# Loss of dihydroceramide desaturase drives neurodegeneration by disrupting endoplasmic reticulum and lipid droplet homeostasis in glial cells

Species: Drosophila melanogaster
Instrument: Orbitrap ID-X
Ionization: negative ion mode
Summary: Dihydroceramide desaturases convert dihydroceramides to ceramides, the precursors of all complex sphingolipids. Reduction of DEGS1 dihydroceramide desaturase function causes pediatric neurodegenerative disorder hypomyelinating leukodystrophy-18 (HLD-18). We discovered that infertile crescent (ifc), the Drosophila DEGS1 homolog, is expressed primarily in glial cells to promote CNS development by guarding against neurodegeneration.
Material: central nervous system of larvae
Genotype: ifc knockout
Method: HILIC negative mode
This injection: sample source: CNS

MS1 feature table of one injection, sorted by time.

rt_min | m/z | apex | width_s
0.22 | 93.001 | 2.2e4 | 43
0.22 | 154.947 | 5.3e3 | 9
0.22 | 143.107 | 4.4e3 | 6
0.22 | 102.020 | 4.0e3 | 8
0.22 | 110.025 | 3.9e3 | 8
0.22 | 105.046 | 3.4e3 | 6
0.22 | 94.013 | 2.9e3 | 9
0.22 | 132.056 | 2.3e3 | 6
0.22 | 185.082 | 2.1e3 | 15
0.25 | 91.029 | 8.0e3 | 11
0.25 | 172.958 | 5.3e3 | 11
0.25 | 117.019 | 5.2e3 | 19
0.25 | 132.020 | 4.8e3 | 13
0.25 | 133.041 | 4.4e3 | 9
0.25 | 101.061 | 4.0e3 | 9
0.25 | 154.026 | 3.8e3 | 19
0.25 | 127.051 | 3.2e3 | 8
0.25 | 123.056 | 3.0e3 | 9
0.25 | 94.030 | 2.8e3 | 8
0.25 | 195.905 | 2.3e3 | 8
0.28 | 117.929 | 5.2e3 | 30
0.28 | 109.942 | 4.6e3 | 9
0.28 | 136.051 | 4.4e3 | 8
0.28 | 101.024 | 4.0e3 | 11
0.28 | 129.055 | 3.8e3 | 11
0.28 | 142.051 | 3.4e3 | 9
0.28 | 129.092 | 2.1e3 | 8
0.28 | 143.071 | 2.0e3 | 9
0.28 | 103.015 | 1.8e3 | 19
0.31 | 88.040 | 8.2e3 | 19
0.31 | 148.051 | 3.6e3 | 21
0.31 | 130.051 | 3.3e3 | 11
0.31 | 130.086 | 3.0e3 | 34
0.31 | 112.040 | 2.9e3 | 13
0.31 | 100.040 | 2.4e3 | 19
0.31 | 201.113 | 2.0e3 | 27
0.31 | 110.036 | 1.8e3 | 15
0.31 | 139.938 | 1.8e3 | 13
0.34 | 172.063 | 5.5e3 | 13
0.34 | 114.935 | 5.2e3 | 30
0.34 | 108.020 | 4.1e3 | 15
0.34 | 137.035 | 3.8e3 | 11
0.34 | 127.051 | 3.5e3 | 17
0.34 | 114.934 | 2.6e3 | 17
0.37 | 93.008 | 2.3e4 | 21
0.37 | 135.943 | 1.0e4 | 6
0.37 | 173.495 | 5.2e3 | 25
0.37 | 170.997 | 5.2e3 | 17
0.37 | 112.004 | 4.7e3 | 19
0.37 | 115.040 | 3.3e3 | 17
0.37 | 124.040 | 3.1e3 | 32
0.37 | 132.056 | 2.6e3 | 11
0.37 | 132.030 | 2.4e3 | 13
0.37 | 134.036 | 2.0e3 | 9
0.37 | 138.019 | 1.9e3 | 19
0.37 | 141.019 | 1.7e3 | 30
0.41 | 194.906 | 2.1e4 | 34
0.41 | 119.025 | 1.7e4 | 23
0.41 | 76.970 | 1.5e4 | 17
0.41 | 114.056 | 5.8e3 | 21
0.41 | 143.108 | 4.9e3 | 13
0.41 | 137.939 | 3.9e3 | 21
0.41 | 283.257 | 3.8e3 | 17
0.41 | 102.020 | 3.6e3 | 15
0.41 | 86.025 | 2.6e3 | 15
0.41 | 108.045 | 2.5e3 | 23
0.41 | 110.940 | 2.5e3 | 25
0.41 | 158.047 | 2.2e3 | 21
0.41 | 127.040 | 2.0e3 | 23
0.41 | 146.036 | 2.0e3 | 25
0.41 | 115.921 | 1.8e3 | 32
0.44 | 172.958 | 8.3e3 | 23
0.44 | 125.036 | 5.9e3 | 36
0.44 | 136.051 | 5.3e3 | 11
0.44 | 129.056 | 4.8e3 | 11
0.44 | 142.051 | 4.7e3 | 15
0.44 | 155.046 | 4.7e3 | 27
0.44 | 171.067 | 4.2e3 | 10
0.44 | 101.024 | 3.5e3 | 10
0.44 | 139.051 | 3.5e3 | 19
0.44 | 147.030 | 3.5e3 | 15
0.44 | 113.034 | 3.3e3 | 34
0.44 | 93.035 | 3.3e3 | 8
0.44 | 111.937 | 3.2e3 | 25
0.44 | 129.092 | 2.9e3 | 21
0.44 | 115.051 | 2.8e3 | 34
0.44 | 94.030 | 2.2e3 | 11
0.44 | 119.035 | 2.2e3 | 25
0.44 | 173.082 | 2.2e3 | 27
0.44 | 162.067 | 2.1e3 | 30
0.44 | 136.948 | 1.9e3 | 17
0.44 | 190.073 | 1.8e3 | 21
0.47 | 148.040 | 4.6e3 | 23
0.47 | 96.985 | 2.9e3 | 21
0.50 | 154.947 | 8.8e3 | 23
0.50 | 170.997 | 6.1e3 | 10
0.50 | 108.020 | 5.1e3 | 8
0.50 | 141.030 | 4.7e3 | 28
0.50 | 105.046 | 4.0e3 | 30
0.50 | 111.056 | 3.5e3 | 21
0.50 | 91.040 | 3.2e3 | 19
0.50 | 132.056 | 3.1e3 | 13
0.50 | 139.938 | 3.1e3 | 11
0.50 | 146.046 | 2.7e3 | 15
0.50 | 88.988 | 2.3e3 | 15
0.50 | 132.030 | 2.2e3 | 19
0.50 | 215.056 | 2.1e3 | 29
0.50 | 125.024 | 1.7e3 | 30
0.53 | 92.025 | 1.4e4 | 27
0.53 | 198.954 | 7.3e3 | 34
0.53 | 102.056 | 4.8e3 | 27
0.53 | 272.884 | 4.2e3 | 27
0.53 | 162.982 | 3.6e3 | 36
0.53 | 98.024 | 3.3e3 | 34
0.53 | 95.979 | 3.3e3 | 34
0.53 | 195.906 | 3.1e3 | 25
0.53 | 145.050 | 3.0e3 | 30
0.53 | 164.046 | 2.9e3 | 27
0.53 | 112.040 | 2.7e3 | 17
0.53 | 440.873 | 2.7e3 | 19
0.53 | 94.005 | 2.4e3 | 13
0.53 | 134.036 | 2.4e3 | 13
0.53 | 185.154 | 1.7e3 | 27
0.57 | 90.010 | 1.9e4 | 44
0.57 | 235.954 | 6.7e3 | 32
0.57 | 136.051 | 6.3e3 | 15
0.57 | 156.041 | 4.6e3 | 34
0.57 | 118.041 | 4.1e3 | 17
0.57 | 136.948 | 2.5e3 | 11
0.57 | 185.082 | 2.5e3 | 17
0.57 | 110.036 | 2.4e3 | 19
0.57 | 257.925 | 1.9e3 | 28
0.57 | 273.076 | 1.8e3 | 28
0.57 | 470.009 | 1.8e3 | 15
0.60 | 123.902 | 4.5e3 | 13
0.60 | 99.045 | 3.2e3 | 8
0.60 | 90.009 | 3.1e3 | 34
0.60 | 136.040 | 2.5e3 | 21
0.63 | 85.004 | 3.9e3 | 25
0.63 | 154.026 | 3.7e3 | 15
0.63 | 147.030 | 3.4e3 | 9
0.63 | 93.035 | 3.4e3 | 9
0.63 | 144.020 | 2.9e3 | 34
0.63 | 116.024 | 2.3e3 | 32
0.63 | 107.024 | 2.1e3 | 32
0.63 | 160.051 | 2.0e3 | 19
0.63 | 161.045 | 1.9e3 | 32
0.63 | 131.036 | 1.7e3 | 9
0.66 | 109.942 | 1.5e4 | 35
0.66 | 276.932 | 8.9e3 | 27
0.66 | 106.041 | 8.1e3 | 44
0.66 | 258.921 | 7.3e3 | 27
0.66 | 336.899 | 5.8e3 | 23
0.66 | 123.056 | 3.0e3 | 27
0.66 | 127.040 | 2.4e3 | 11
0.66 | 108.045 | 2.3e3 | 11
0.66 | 275.935 | 2.3e3 | 9
0.66 | 87.008 | 2.2e3 | 32
0.66 | 165.067 | 2.1e3 | 32
0.66 | 241.108 | 2.0e3 | 17
0.66 | 94.005 | 1.9e3 | 9
0.66 | 113.024 | 1.8e3 | 29
0.66 | 232.925 | 1.7e3 | 28
0.66 | 144.030 | 1.7e3 | 32
0.69 | 142.051 | 4.5e3 | 9
0.69 | 147.056 | 1.8e3 | 32
0.69 | 98.967 | 1.8e3 | 25
0.69 | 127.015 | 1.7e3 | 30
0.72 | 157.052 | 1.6e4 | 32
0.72 | 145.051 | 3.5e3 | 9
0.75 | 74.025 | 2.3e4 | 23
0.75 | 116.934 | 1.8e4 | 44
0.75 | 683.950 | 1.7e4 | 9
0.75 | 89.024 | 1.5e4 | 46
0.75 | 102.020 | 4.8e3 | 13
0.75 | 129.019 | 4.2e3 | 36
0.78 | 107.025 | 1.8e4 | 37
0.78 | 169.098 | 1.5e4 | 33
0.78 | 112.051 | 1.4e4 | 48
0.78 | 126.903 | 1.1e4 | 33
0.81 | 121.041 | 2.3e4 | 46
0.81 | 780.479 | 2.3e4 | 7
0.81 | 95.980 | 2.2e4 | 43
0.81 | 209.154 | 2.1e4 | 8
0.81 | 123.902 | 1.8e4 | 12
0.81 | 132.929 | 1.5e4 | 35
0.81 | 116.072 | 1.4e4 | 48
0.81 | 130.041 | 1.3e4 | 12
0.81 | 138.031 | 1.3e4 | 40
0.81 | 95.025 | 1.2e4 | 44
0.81 | 87.045 | 1.2e4 | 42
0.81 | 117.019 | 8.1e3 | 21
0.81 | 68.996 | 8.0e3 | 14
0.81 | 120.057 | 7.6e3 | 48
0.81 | 77.014 | 6.9e3 | 14
0.84 | 356.171 | 2.4e4 | 8
0.84 | 87.505 | 1.8e4 | 7
0.84 | 116.035 | 1.8e4 | 27
0.84 | 171.067 | 1.6e4 | 7
0.84 | 99.019 | 1.6e4 | 10
